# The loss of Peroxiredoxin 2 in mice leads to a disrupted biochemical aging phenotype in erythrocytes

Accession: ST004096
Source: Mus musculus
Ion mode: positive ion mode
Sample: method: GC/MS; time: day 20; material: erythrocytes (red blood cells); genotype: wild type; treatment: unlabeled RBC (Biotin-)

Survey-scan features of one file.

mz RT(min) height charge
86.1 5.32 9.0e4 -
66.0 5.32 8.6e4 -
63.1 5.32 8.3e4 -
114.1 5.32 8.2e4 -
52.1 5.32 7.0e4 -
78.1 5.33 2.8e5 -
105.2 5.33 2.3e5 -
70.1 5.33 1.6e5 -
57.1 5.33 1.5e5 -
79.1 5.33 1.5e5 -
103.0 5.33 1.4e5 -
51.1 5.33 1.3e5 -
133.0 5.33 1.2e5 -
56.2 5.33 1.1e5 -
104.1 5.33 1.1e5 -
55.1 5.33 1.1e5 -
119.2 5.33 1.0e5 -
115.1 5.33 1.0e5 -
66.2 5.33 9.7e4 -
199.2 5.33 9.0e4 -
120.1 5.33 8.7e4 -
116.1 5.33 7.7e4 -
54.2 5.33 6.9e4 -
71.3 5.33 7.4e4 -
58.2 5.36 9.1e4 -
130.3 5.36 8.1e4 -
188.2 5.38 2.2e5 1
144.1 5.38 2.7e5 -
206.3 5.39 6.6e4 -
190.9 5.39 8.0e4 -
209.2 5.39 7.9e4 -
195.2 5.40 6.5e4 -
146.2 5.42 2.3e5 -
115.9 5.42 9.1e4 -
116.1 5.42 2.3e5 -
148.1 5.42 2.2e5 -
209.2 5.42 2.2e5 1
159.2 5.42 1.9e5 1
145.8 5.42 1.2e5 -
206.0 5.42 1.2e5 -
261.2 5.42 1.1e5 -
171.1 5.42 1.1e5 -
102.0 5.42 9.8e4 -
298.1 5.42 6.6e4 -
211.2 5.42 6.6e4 -
220.3 5.43 3.3e5 -
205.1 5.43 2.8e5 -
191.1 5.43 2.7e5 -
232.1 5.43 2.3e5 1
226.1 5.43 2.2e5 -
130.2 5.43 1.7e5 -
192.2 5.43 1.6e5 -
59.1 5.43 1.6e5 -
189.1 5.43 1.5e5 -
168.2 5.43 1.5e5 -
252.0 5.43 1.5e5 -
174.2 5.43 1.4e5 -
209.0 5.43 1.4e5 1
224.1 5.43 1.4e5 -
76.1 5.43 1.3e5 -
150.5 5.43 1.2e5 -
131.1 5.43 1.1e5 -
115.2 5.43 1.0e5 -
145.2 5.43 9.4e4 -
144.3 5.43 9.1e4 -
247.0 5.43 8.7e4 -
245.2 5.43 8.4e4 -
78.2 5.43 7.2e4 -
103.0 5.43 7.2e4 -
119.0 5.43 7.0e4 -
132.2 5.43 7.0e4 -
262.2 5.43 6.4e4 -
133.1 5.43 2.3e5 -
208.1 5.43 1.8e5 -
100.1 5.43 1.7e5 -
149.1 5.43 1.4e5 -
96.0 5.43 8.6e4 -
158.0 5.43 8.4e4 -
99.2 5.46 2.3e5 -
125.5 5.46 1.8e5 -
56.1 5.46 2.8e5 -
84.1 5.46 2.0e5 -
70.1 5.46 2.0e5 -
86.2 5.47 2.1e5 -
85.3 5.47 8.0e4 -
55.1 5.47 8.0e4 -
57.1 5.47 6.8e4 -
127.7 5.47 6.7e4 -
100.1 5.47 1.2e5 -
198.1 5.48 1.1e5 1
84.4 5.48 7.8e4 -
133.1 5.49 1.2e5 -
211.0 5.49 9.5e4 1
96.1 5.50 7.0e4 -
192.3 5.51 1.2e5 -
120.0 5.51 9.5e4 -
131.0 5.53 7.4e4 -
113.9 5.53 9.7e4 -
84.2 5.54 9.5e4 -
131.3 5.54 7.2e4 -
83.9 5.54 1.3e5 -
86.1 5.54 1.2e5 -
148.8 5.54 6.7e4 -
392.2 5.55 8.9e4 1
219.9 5.56 2.3e5 -
70.2 5.56 9.0e4 -
211.1 5.56 6.8e4 1
336.1 5.57 3.3e5 1
133.1 5.57 1.9e5 -
168.2 5.57 1.9e5 -
146.1 5.57 1.8e5 -
59.1 5.57 1.7e5 1
206.0 5.57 1.5e5 -
252.1 5.57 1.3e5 1
219.0 5.57 1.3e5 -
216.2 5.57 1.3e5 -
131.1 5.57 1.1e5 -
150.7 5.57 1.0e5 -
132.1 5.57 1.0e5 -
279.3 5.57 8.8e4 -
174.1 5.57 8.2e4 -
69.8 5.57 8.0e4 -
217.5 5.57 7.6e4 -
195.1 5.57 7.6e4 -
390.2 5.57 7.5e4 -
172.0 5.57 6.6e4 -
101.3 5.57 6.6e4 -
151.2 5.57 6.5e4 -
100.1 5.57 3.2e5 1
188.2 5.57 1.8e5 -
193.1 5.57 1.7e5 1
192.1 5.57 1.6e5 -
189.2 5.57 1.5e5 -
68.8 5.57 1.4e5 -
149.2 5.57 1.3e5 -
190.1 5.57 7.9e4 -
210.1 5.57 7.0e4 -
145.5 5.58 9.2e4 -
232.1 5.58 8.5e4 -
103.1 5.58 7.2e4 -
186.1 5.62 1.9e5 1
188.1 5.62 1.6e5 -
59.2 5.62 9.8e4 -
68.1 5.62 6.5e4 -
56.1 5.63 2.9e5 -
69.0 5.63 2.0e5 -
186.3 5.63 1.7e5 1
196.6 5.63 1.5e5 -
76.1 5.63 1.7e5 -
78.1 5.63 1.2e5 -
70.1 5.63 1.1e5 -
86.2 5.63 9.8e4 -
66.1 5.63 8.3e4 -
206.3 5.63 6.9e4 -
195.5 5.63 6.5e4 -
150.6 5.64 1.8e5 -
71.2 5.64 1.8e5 -
153.0 5.64 8.0e4 -
131.1 5.64 3.3e5 -
177.2 5.64 2.5e5 -
100.0 5.64 2.3e5 -
243.1 5.64 2.3e5 1
58.1 5.64 1.7e5 -
221.1 5.64 1.6e5 1
191.2 5.64 1.6e5 -
242.0 5.64 1.4e5 -
117.1 5.64 1.4e5 -
152.2 5.64 1.3e5 -
266.2 5.64 1.2e5 -
158.0 5.64 1.1e5 -
168.2 5.64 1.1e5 -
178.1 5.64 1.0e5 -
189.2 5.64 9.8e4 -
173.2 5.64 9.1e4 -
115.0 5.64 8.2e4 -
102.1 5.64 8.0e4 -
101.1 5.64 7.3e4 -
316.1 5.64 6.7e4 -
119.1 5.64 6.7e4 -
133.1 5.64 2.5e5 -
145.4 5.64 1.5e5 -
224.1 5.64 1.2e5 1
190.2 5.64 8.2e4 -
282.1 5.65 1.2e5 -
267.1 5.65 8.2e4 1
144.6 5.65 7.1e4 -
281.1 5.65 2.4e5 -
57.1 5.65 8.8e4 -
205.8 5.65 7.0e4 -
96.1 5.67 9.2e4 -
55.2 5.69 9.3e4 -
56.1 5.69 2.4e5 -
240.1 5.69 1.2e5 1
59.1 5.69 9.4e4 -
211.1 5.69 8.2e4 1
206.3 5.69 9.9e4 -
392.3 5.70 1.2e5 1
98.1 5.70 7.3e4 -
209.2 5.70 7.0e4 -
71.5 5.71 7.9e4 -
58.4 5.71 7.3e4 -
86.1 5.71 7.0e4 -
148.9 5.72 7.7e4 -
170.0 5.73 7.3e4 -
145.0 5.73 7.6e4 -
144.2 5.74 1.3e5 -
189.3 5.74 7.1e4 -
202.2 5.75 1.5e5 1
129.9 5.75 1.3e5 -
174.2 5.75 1.2e5 -
71.9 5.75 1.6e5 -
221.2 5.75 1.6e5 1
191.3 5.75 1.1e5 -
282.0 5.76 7.0e4 -
191.0 5.76 1.0e5 -
193.1 5.76 8.3e4 -
131.1 5.76 6.8e4 -
89.1 5.77 7.1e4 -
146.2 5.77 1.8e5 -
198.2 5.78 9.7e4 -
120.1 5.78 7.3e4 -
211.5 5.79 1.3e5 -
255.1 5.79 2.1e5 1
210.4 5.79 9.5e4 -
281.2 5.80 2.2e5 1
133.0 5.80 1.4e5 -
227.1 5.80 1.0e5 -
134.9 5.80 8.6e4 -
209.2 5.80 8.9e4 -
270.1 5.80 7.6e4 -
58.1 5.81 6.6e4 -
71.9 5.81 1.4e5 -
253.2 5.82 2.6e5 1
172.6 5.82 1.8e5 -
252.3 5.82 6.9e4 -
56.1 5.82 1.5e5 -
76.1 5.82 1.1e5 -
98.0 5.82 9.3e4 -
327.2 5.82 9.2e4 -
128.2 5.82 7.5e4 -
116.0 5.82 7.3e4 -
78.1 5.82 7.1e4 -
154.1 5.82 7.1e4 -
86.2 5.82 6.8e4 -
171.2 5.82 6.4e4 -
146.0 5.83 1.1e5 -
141.1 5.83 1.0e5 -
172.1 5.83 9.8e4 -
117.0 5.83 7.2e4 -
55.1 5.84 6.6e4 -
191.2 5.84 1.0e5 -
72.5 5.86 3.0e5 -
96.0 5.86 7.2e4 -
193.1 5.87 6.7e4 -
146.4 5.88 9.2e4 -
190.6 5.90 6.8e4 -
66.1 5.91 8.7e4 -
192.1 5.91 9.6e4 -
189.0 5.93 1.0e5 -
68.5 5.94 7.5e4 -
146.2 5.94 7.4e4 -
281.1 5.94 1.1e5 -
120.1 5.94 7.9e4 -
98.2 5.95 1.2e5 -
192.3 5.95 8.8e4 -
206.6 5.95 1.3e5 -
210.1 5.96 2.1e5 -
84.2 5.96 1.5e5 -
70.2 5.96 1.3e5 -
97.2 5.96 1.3e5 -
56.2 5.96 1.2e5 -
188.2 5.96 1.1e5 -
181.2 5.96 1.1e5 1
96.0 5.96 8.1e4 -
69.0 5.96 1.7e5 -
82.2 5.96 1.2e5 -
209.2 5.96 9.5e4 -
96.9 5.96 8.1e4 -
68.1 5.97 8.2e4 -
133.1 5.97 1.1e5 -
87.2 5.98 1.1e5 -
170.0 5.98 9.8e4 -
79.1 5.98 8.3e4 -
66.1 5.98 2.5e5 -
59.1 5.98 1.8e5 -
131.0 5.98 1.7e5 -
145.2 5.98 1.6e5 -
70.0 5.98 9.6e4 -
52.3 5.98 7.7e4 -
130.1 5.99 2.2e5 -
99.1 5.99 1.5e5 -
131.3 5.99 1.4e5 -
52.0 5.99 9.4e4 -
204.0 5.99 8.8e4 -
132.1 5.99 8.5e4 -
71.0 5.99 7.8e4 -
57.1 5.99 7.0e4 -
185.0 5.99 6.4e4 -
65.7 5.99 2.3e5 -
72.0 5.99 1.7e5 -
66.8 5.99 1.3e5 -
98.6 5.99 1.3e5 -
63.9 5.99 1.0e5 -
100.1 5.99 9.5e4 -
58.1 5.99 8.2e4 -
120.1 5.99 6.6e4 -
145.8 5.99 2.1e5 -
78.3 6.00 8.3e4 -
78.0 6.01 7.2e4 -
114.1 6.01 1.5e5 -
198.0 6.01 1.1e5 1
206.3 6.01 6.9e4 -
133.2 6.03 8.3e4 -
193.1 6.03 6.7e4 -
192.2 6.03 2.5e5 -
191.2 6.03 2.3e5 -
70.1 6.03 1.2e5 -
163.2 6.03 6.5e4 -
119.8 6.04 9.4e4 -
135.1 6.04 7.8e4 -
105.1 6.04 7.7e4 -
148.2 6.04 7.2e4 -
179.1 6.04 8.4e4 -
84.2 6.05 1.4e5 -
76.1 6.05 1.2e5 -
237.1 6.05 9.0e4 -
86.1 6.06 1.4e5 -
188.0 6.06 7.0e4 -
120.1 6.06 6.7e4 -
237.0 6.07 1.1e5 -
206.4 6.08 9.9e4 -
191.1 6.09 1.7e5 -
96.0 6.11 6.5e4 -
281.2 6.13 1.0e5 -
99.0 6.13 6.5e4 -
216.1 6.13 1.2e5 1
72.2 6.13 2.2e5 -
205.5 6.13 6.6e4 -
169.2 6.14 1.8e5 -
128.1 6.14 1.6e5 -
133.0 6.14 6.5e4 -
102.1 6.14 7.7e4 -
206.1 6.14 7.0e4 -
187.7 6.15 7.2e4 -
143.2 6.15 6.7e4 -
201.3 6.16 7.7e4 -
117.2 6.16 9.4e4 -
201.1 6.16 8.0e4 -
174.2 6.17 6.6e4 -
293.5 6.19 3.2e5 -
130.3 6.19 2.9e5 -
279.5 6.19 1.3e5 -
278.6 6.19 8.3e4 -
219.4 6.19 8.0e4 -
52.0 6.19 7.3e4 -
50.3 6.19 6.7e4 -
197.1 6.20 3.2e5 1
281.1 6.20 3.2e5 -
150.0 6.20 3.1e5 -
310.8 6.20 3.1e5 -
180.1 6.20 2.9e5 -
291.0 6.20 2.7e5 -
118.0 6.20 2.7e5 -
89.9 6.20 2.6e5 -
87.1 6.20 2.4e5 -
268.1 6.20 2.2e5 -
102.0 6.20 2.0e5 -
112.1 6.20 2.0e5 -
309.8 6.20 2.0e5 -
114.4 6.20 1.9e5 -
287.0 6.20 1.9e5 -
164.1 6.20 1.8e5 -
66.1 6.20 1.8e5 -
112.9 6.20 1.8e5 -
289.3 6.20 1.8e5 -
84.2 6.20 1.7e5 -
106.0 6.20 1.7e5 -
129.7 6.20 1.7e5 -
288.7 6.20 1.5e5 -
175.9 6.20 1.5e5 -
307.7 6.20 1.4e5 -
279.0 6.20 1.4e5 -
96.1 6.20 1.3e5 -
239.1 6.20 1.2e5 -
309.1 6.20 1.2e5 -
101.1 6.20 1.2e5 -
142.9 6.20 1.1e5 -
111.0 6.20 9.5e4 -
125.7 6.20 8.9e4 -
187.3 6.20 8.6e4 -
86.1 6.20 8.1e4 -
124.3 6.20 7.3e4 -
256.1 6.20 7.1e4 -
251.7 6.20 7.1e4 -
127.2 6.20 7.0e4 -
304.7 6.20 6.9e4 -
276.5 6.20 6.8e4 -
178.0 6.20 3.3e5 -
55.1 6.20 3.2e5 -
78.1 6.20 3.2e5 -
